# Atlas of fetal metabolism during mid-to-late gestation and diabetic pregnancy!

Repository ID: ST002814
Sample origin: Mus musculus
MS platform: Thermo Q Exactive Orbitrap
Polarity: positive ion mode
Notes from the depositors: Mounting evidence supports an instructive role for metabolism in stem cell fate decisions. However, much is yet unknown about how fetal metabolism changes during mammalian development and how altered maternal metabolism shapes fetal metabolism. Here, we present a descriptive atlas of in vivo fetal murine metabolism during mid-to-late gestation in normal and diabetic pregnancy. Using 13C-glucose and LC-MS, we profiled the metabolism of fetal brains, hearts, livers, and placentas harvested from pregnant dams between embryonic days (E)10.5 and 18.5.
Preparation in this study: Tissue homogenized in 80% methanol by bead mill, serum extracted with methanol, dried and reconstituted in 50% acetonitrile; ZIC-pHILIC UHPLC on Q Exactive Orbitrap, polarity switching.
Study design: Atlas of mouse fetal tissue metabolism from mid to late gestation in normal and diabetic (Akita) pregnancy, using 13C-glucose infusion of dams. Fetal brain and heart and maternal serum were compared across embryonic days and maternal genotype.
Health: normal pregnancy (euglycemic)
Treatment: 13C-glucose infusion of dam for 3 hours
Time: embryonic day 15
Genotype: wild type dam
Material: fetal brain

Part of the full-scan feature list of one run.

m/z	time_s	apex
614.1058	511	6.9e4
250.0821	511	6.6e4
180.0860	511	6.4e4
249.0785	511	6.2e4
450.0163	511	5.3e4
315.1050	511	5.2e4
422.0336	511	5.1e4
138.0544	511	3.9e4
237.1950	511	3.4e4
196.0796	511	3.4e4
506.0118	511	3.1e4
347.1655	511	3.0e4
168.0284	511	2.9e4
251.0855	511	2.6e4
405.0076	511	2.1e4
150.0577	511	2.1e4
248.1688	511	2.1e4
168.0648	511	2.0e4
235.0913	514	1.3e5
491.0303	514	9.1e4
780.0882	514	8.3e4
433.0511	514	4.3e4
432.0478	514	3.6e4
375.0424	514	3.6e4
257.0408	514	3.5e4
466.0598	514	3.5e4
183.1008	514	1.3e4
212.0597	517	2.0e5
494.0787	517	1.8e5
749.1041	517	1.4e5
146.0264	517	1.4e5
142.0420	517	9.0e4
348.0684	517	8.2e4
890.1227	517	6.2e4
148.0331	517	5.5e4
156.0821	517	4.2e4
168.0683	517	3.2e4
245.0409	517	3.2e4
175.0819	517	3.1e4
142.0013	517	3.0e4
422.2222	517	2.8e4
156.1016	517	2.5e4
450.0028	517	2.3e4
141.9803	520	1.9e5
710.0712	520	1.6e5
142.0316	520	1.5e5
262.1020	520	1.4e5
157.0732	520	9.0e4
156.0546	520	8.5e4
635.0970	520	7.2e4
142.0332	520	5.8e4
156.0237	520	5.8e4
469.1033	520	2.8e4
382.0659	520	2.7e4
220.9987	520	2.1e4
309.1641	520	1.4e4
239.1473	520	1.2e4
706.0996	523	2.1e5
220.0026	523	1.3e5
319.1596	523	9.1e4
143.0229	523	8.2e4
119.0894	523	7.6e4
851.0895	523	7.2e4
466.0184	523	6.8e4
728.0807	523	3.6e4
449.1079	523	3.3e4
992.1095	523	3.0e4
217.0808	523	2.9e4
335.0619	523	2.6e4
262.0252	523	2.2e4
246.0479	523	2.0e4
312.1302	523	1.8e4
264.0386	523	1.5e4
142.0448	526	1.7e5
446.0444	526	1.3e5
142.0303	526	1.3e5
343.0105	526	6.8e4
250.0497	526	6.8e4
142.0477	526	6.4e4
156.0962	526	6.4e4
188.1750	526	5.5e4
587.0639	526	5.4e4
494.1306	526	5.2e4
519.1763	526	5.2e4
646.5808	526	4.8e4
304.1599	526	4.6e4
142.0350	526	3.8e4
142.0371	526	3.7e4
290.1442	526	3.5e4
607.0374	526	3.3e4
431.0890	526	2.5e4
171.0870	526	2.2e4
137.0452	526	1.8e4
173.1165	526	1.3e4
305.0257	529	2.0e5
223.0736	529	1.7e5
142.0702	529	9.8e4
221.0758	529	7.4e4
349.0525	529	6.4e4
205.0340	529	4.6e4
232.1394	529	4.1e4
327.0066	529	3.6e4
305.1074	529	3.1e4
179.9815	529	2.8e4
262.1380	529	2.6e4
209.0584	529	2.3e4
490.0708	529	1.8e4
452.3195	529	1.5e4
212.1302	533	1.4e5
618.1966	533	7.0e4
228.0606	533	1.5e4
335.0719	536	1.3e5
248.0753	536	9.1e4
212.1768	536	8.8e4
233.1120	536	8.1e4
639.1216	536	7.3e4
422.9764	536	5.2e4
248.0862	536	5.2e4
249.0784	536	4.2e4
465.0759	536	4.2e4
403.0020	536	3.7e4
122.0809	536	2.8e4
476.0909	536	2.4e4
380.1563	536	2.1e4
492.0056	536	1.8e4
214.0134	536	1.7e4
389.1297	539	1.1e5
617.9460	539	6.2e4
142.0092	539	5.7e4
212.0519	539	4.9e4
299.9685	539	4.1e4
502.9419	539	3.7e4
176.0910	539	2.9e4
218.9833	539	2.7e4
706.0789	539	2.7e4
342.0150	539	9.8e3
212.1276	542	2.1e5
588.0835	542	1.3e5
205.0811	542	1.2e5
212.0101	542	7.4e4
402.0541	542	6.1e4
88.1123	542	5.6e4
184.0047	542	5.6e4
379.9341	542	5.1e4
459.9001	542	4.5e4
156.0982	542	4.5e4
261.9840	542	4.0e4
308.1491	542	3.0e4
308.0715	542	2.8e4
308.1043	542	2.2e4
285.1195	542	2.0e4
164.0547	542	1.7e4
408.0741	542	1.6e4
110.0269	542	1.5e4
784.1536	542	1.5e4
329.1550	542	1.5e4
120.9658	542	1.4e4
238.0911	542	1.1e4
118.1000	542	1.1e4
219.0255	545	1.8e5
214.0981	545	1.8e5
310.0852	545	1.7e5
184.0472	545	1.1e5
278.0622	545	8.9e4
617.8204	545	6.6e4
262.0909	545	6.3e4
618.0708	545	6.2e4
279.6848	545	4.8e4
98.9840	545	4.4e4
562.1518	545	4.4e4
152.0700	545	4.1e4
132.1015	545	4.0e4
112.0504	545	3.9e4
545.0420	545	3.9e4
333.0845	545	3.7e4
353.9187	545	3.3e4
686.0599	545	3.0e4
457.9237	545	2.9e4
706.2228	545	2.6e4
142.0857	545	2.6e4
249.0453	545	2.5e4
346.0392	545	2.4e4
416.8581	545	2.4e4
706.3651	545	2.4e4
246.0354	545	2.3e4
181.0701	545	2.3e4
193.1327	545	2.1e4
245.0321	545	2.1e4
244.0652	545	2.0e4
496.9681	545	2.0e4
307.9451	545	1.9e4
193.9873	545	1.9e4
193.0804	545	1.8e4
220.0570	545	1.8e4
285.0918	545	1.8e4
104.0424	545	1.7e4
168.0648	545	1.4e4
264.0887	545	1.3e4
302.0697	545	1.2e4
430.8592	545	1.2e4
